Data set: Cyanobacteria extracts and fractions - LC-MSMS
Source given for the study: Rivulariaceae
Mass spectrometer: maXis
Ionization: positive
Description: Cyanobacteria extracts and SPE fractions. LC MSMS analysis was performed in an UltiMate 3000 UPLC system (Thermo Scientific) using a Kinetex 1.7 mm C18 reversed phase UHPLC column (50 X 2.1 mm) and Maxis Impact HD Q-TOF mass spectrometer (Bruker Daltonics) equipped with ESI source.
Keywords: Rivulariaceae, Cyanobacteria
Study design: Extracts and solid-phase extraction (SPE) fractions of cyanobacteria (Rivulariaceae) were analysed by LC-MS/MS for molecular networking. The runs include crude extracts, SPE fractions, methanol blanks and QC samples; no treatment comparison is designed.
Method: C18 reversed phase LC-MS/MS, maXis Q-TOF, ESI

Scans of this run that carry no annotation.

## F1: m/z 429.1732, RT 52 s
1. (104.982 2)
2. (248.089 18)
3. (249.094 5)
4. (265.089 2)
5. (292.078 2)
6. (311.770 2)
7. (367.177 7)
8. (427.202 2)
9. (429.172 100)

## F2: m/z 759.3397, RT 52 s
1. (248.092 1)
2. (335.123 3)
3. (351.120 3)
4. (352.125 2)
5. (413.177 15)
6. (414.180 7)
7. (429.169 4)
8. (516.209 13)
9. (517.208 4)
10. (518.203 1)
11. (578.253 4)
12. (579.265 3)
13. (622.023 2)
14. (759.341 100)

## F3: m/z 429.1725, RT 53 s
1. (248.090 28)
2. (249.093 4)
3. (264.086 3)
4. (350.428 1)
5. (367.179 2)
6. (368.185 1)
7. (427.208 2)
8. (429.172 100)

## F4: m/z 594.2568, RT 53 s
1. (248.090 12)
2. (249.089 2)
3. (282.100 2)
4. (292.080 1)
5. (325.146 1)
6. (333.059 1)
7. (351.122 27)
8. (352.128 5)
9. (404.913 1)
10. (413.177 19)
11. (414.181 6)
12. (415.183 1)
13. (429.176 3)
14. (594.257 100)

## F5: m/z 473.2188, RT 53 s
1. (106.039 32)
2. (114.065 26)
3. (142.062 32)
4. (150.069 100)
5. (151.068 15)
6. (162.033 18)
7. (179.062 22)
8. (243.065 27)
9. (243.118 18)
10. (268.114 24)
11. (269.118 18)
12. (295.150 25)
13. (409.204 15)
14. (420.153 19)

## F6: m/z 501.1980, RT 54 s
1. (150.069 54)
2. (151.070 14)
3. (244.079 13)
4. (322.112 15)
5. (405.664 11)
6. (411.157 11)
7. (419.669 15)
8. (447.682 10)
9. (460.193 17)
10. (460.693 18)
11. (469.200 100)
12. (469.699 65)
13. (470.197 13)
14. (501.197 39)

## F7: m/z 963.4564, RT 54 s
1. (162.035 12)
2. (243.063 64)
3. (295.155 23)
4. (339.185 11)
5. (409.200 15)
6. (420.153 100)
7. (421.153 22)
8. (503.191 21)
9. (644.011 20)
10. (804.369 25)
11. (805.366 13)
12. (881.447 17)
13. (945.446 35)
14. (946.446 17)

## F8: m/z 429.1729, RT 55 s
1. (150.071 2)
2. (170.036 2)
3. (248.090 22)
4. (249.093 8)
5. (264.085 2)
6. (367.175 2)
7. (368.182 4)
8. (427.196 2)
9. (429.171 100)

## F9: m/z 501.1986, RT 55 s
1. (150.069 72)
2. (244.082 9)
3. (267.091 7)
4. (322.110 7)
5. (331.121 8)
6. (419.666 8)
7. (447.186 11)
8. (447.690 7)
9. (460.188 22)
10. (460.693 18)
11. (469.199 100)
12. (469.700 48)
13. (470.198 13)
14. (501.195 28)

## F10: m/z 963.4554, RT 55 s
1. (162.034 16)
2. (179.061 16)
3. (243.065 60)
4. (295.154 13)
5. (339.184 14)
6. (409.203 19)
7. (420.152 100)
8. (421.158 20)
9. (503.193 20)
10. (644.007 17)
11. (804.359 27)
12. (881.442 17)
13. (945.444 35)
14. (946.447 16)

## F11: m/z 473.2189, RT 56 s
1. (106.038 33)
2. (114.064 22)
3. (142.062 24)
4. (150.069 100)
5. (151.065 19)
6. (162.031 22)
7. (167.060 16)
8. (179.062 40)
9. (243.064 36)
10. (268.117 30)
11. (295.151 39)
12. (321.145 12)
13. (391.191 15)
14. (409.202 18)

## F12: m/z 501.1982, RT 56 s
1. (150.069 54)
2. (244.083 13)
3. (309.119 8)
4. (322.111 9)
5. (363.118 11)
6. (377.146 8)
7. (419.665 8)
8. (420.157 10)
9. (447.179 11)
10. (460.192 14)
11. (469.198 100)
12. (469.702 45)
13. (470.203 12)
14. (501.196 41)

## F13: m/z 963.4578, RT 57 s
1. (162.033 14)
2. (243.064 65)
3. (268.116 15)
4. (295.154 19)
5. (339.181 28)
6. (409.201 19)
7. (420.152 100)
8. (421.155 23)
9. (503.195 17)
10. (644.009 33)
11. (804.363 27)
12. (881.453 14)
13. (945.444 41)
14. (946.444 18)

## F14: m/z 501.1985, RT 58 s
1. (150.068 100)
2. (151.071 14)
3. (244.084 21)
4. (308.119 14)
5. (309.119 12)
6. (331.119 12)
7. (410.656 17)
8. (419.662 16)
9. (447.186 18)
10. (460.191 28)
11. (469.198 98)
12. (469.701 65)
13. (470.203 24)
14. (501.204 37)

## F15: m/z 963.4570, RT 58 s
1. (179.060 16)
2. (243.065 67)
3. (268.116 12)
4. (295.153 14)
5. (409.200 20)
6. (420.152 100)
7. (421.154 23)
8. (503.194 19)
9. (644.010 33)
10. (804.368 20)
11. (805.356 12)
12. (881.443 19)
13. (945.446 33)
14. (946.447 15)

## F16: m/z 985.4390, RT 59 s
1. (469.195 3)
2. (622.027 7)
3. (660.331 3)
4. (805.663 3)
5. (811.256 3)
6. (921.439 68)
7. (922.443 37)
8. (923.449 15)
9. (985.439 100)

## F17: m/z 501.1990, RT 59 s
1. (150.069 80)
2. (151.073 11)
3. (274.100 13)
4. (322.109 11)
5. (331.118 10)
6. (383.657 11)
7. (419.661 10)
8. (420.156 15)
9. (447.184 40)
10. (460.193 13)
11. (469.195 100)
12. (469.700 58)
13. (470.202 14)
14. (501.194 22)

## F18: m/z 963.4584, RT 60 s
1. (243.065 41)
2. (244.071 13)
3. (339.185 36)
4. (340.187 11)
5. (341.198 24)
6. (391.191 11)
7. (409.199 14)
8. (420.152 100)
9. (421.157 16)
10. (644.012 43)
11. (645.014 14)
12. (804.364 21)
13. (945.443 29)
14. (946.446 20)

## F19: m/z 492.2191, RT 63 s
1. (150.069 89)
2. (274.128 52)
3. (275.095 7)
4. (275.136 8)
5. (331.136 16)
6. (345.134 12)
7. (354.141 12)
8. (449.138 13)
9. (470.208 10)
10. (470.705 11)
11. (483.214 15)
12. (483.712 9)
13. (487.158 12)
14. (492.220 100)

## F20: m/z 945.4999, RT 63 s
1. (150.068 21)
2. (181.114 14)
3. (209.111 37)
4. (259.116 7)
5. (268.116 11)
6. (295.154 10)
7. (386.200 100)
8. (387.204 30)
9. (425.198 17)
10. (469.241 11)
11. (719.366 7)
12. (770.415 11)
13. (927.487 30)
14. (928.492 13)

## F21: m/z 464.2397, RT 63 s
1. (130.062 47)
2. (136.089 28)
3. (150.068 100)
4. (151.072 19)
5. (158.059 46)
6. (167.061 15)
7. (181.114 13)
8. (224.085 18)
9. (264.159 10)
10. (268.114 41)
11. (295.149 11)
12. (352.696 10)
13. (407.183 10)
14. (425.198 15)

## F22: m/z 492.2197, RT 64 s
1. (150.069 67)
2. (151.072 14)
3. (230.138 9)
4. (274.130 44)
5. (275.133 8)
6. (331.138 12)
7. (354.142 10)
8. (433.677 14)
9. (449.145 9)
10. (470.203 9)
11. (483.213 10)
12. (483.717 10)
13. (487.153 11)
14. (492.219 100)

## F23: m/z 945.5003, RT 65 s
1. (150.068 16)
2. (181.114 12)
3. (209.111 37)
4. (259.113 5)
5. (268.115 10)
6. (292.155 5)
7. (386.200 100)
8. (387.203 25)
9. (407.185 6)
10. (425.197 14)
11. (469.239 9)
12. (770.412 8)
13. (927.489 31)
14. (928.493 15)

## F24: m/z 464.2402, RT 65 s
1. (130.061 65)
2. (131.066 15)
3. (136.089 47)
4. (150.068 100)
5. (151.072 14)
6. (158.059 75)
7. (167.061 15)
8. (181.114 15)
9. (224.084 21)
10. (264.157 21)
11. (268.115 62)
12. (347.701 14)
13. (380.185 15)
14. (407.189 30)

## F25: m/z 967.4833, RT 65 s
1. (341.198 1)
2. (420.187 3)
3. (421.187 1)
4. (492.221 6)
5. (492.718 1)
6. (493.220 1)
7. (622.024 1)
8. (627.326 1)
9. (644.016 2)
10. (923.443 2)
11. (924.456 1)
12. (949.479 2)
13. (964.473 1)
14. (967.481 100)

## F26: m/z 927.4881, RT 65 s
1. (150.067 19)
2. (153.117 11)
3. (181.114 19)
4. (209.109 38)
5. (210.115 15)
6. (259.115 11)
7. (268.113 18)
8. (295.151 15)
9. (386.201 100)
10. (387.201 18)
11. (407.186 11)
12. (425.199 17)
13. (469.236 9)
14. (927.494 16)

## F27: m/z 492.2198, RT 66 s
1. (150.068 78)
2. (151.072 10)
3. (274.131 45)
4. (331.136 12)
5. (345.139 8)
6. (411.667 8)
7. (433.678 13)
8. (434.180 7)
9. (449.142 7)
10. (470.206 7)
11. (470.709 8)
12. (483.211 12)
13. (487.154 13)
14. (492.219 100)

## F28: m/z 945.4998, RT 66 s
1. (150.068 15)
2. (181.114 13)
3. (209.111 33)
4. (210.114 6)
5. (268.115 7)
6. (295.154 9)
7. (386.200 100)
8. (387.205 21)
9. (388.205 5)
10. (425.196 13)
11. (469.243 10)
12. (770.410 9)
13. (927.488 28)
14. (928.494 15)

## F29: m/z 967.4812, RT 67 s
1. (150.067 1)
2. (345.234 1)
3. (386.200 1)
4. (420.187 2)
5. (492.218 2)
6. (492.719 3)
7. (493.223 1)
8. (524.848 1)
9. (644.016 2)
10. (923.453 2)
11. (924.447 2)
12. (947.449 1)
13. (949.470 2)
14. (967.482 100)

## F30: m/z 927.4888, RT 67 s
1. (150.069 28)
2. (181.115 25)
3. (209.111 44)
4. (259.115 16)
5. (268.111 10)
6. (292.153 8)
7. (295.150 8)
8. (386.201 100)
9. (387.202 37)
10. (407.197 8)
11. (425.197 16)
12. (469.237 13)
13. (770.410 12)
14. (927.489 17)
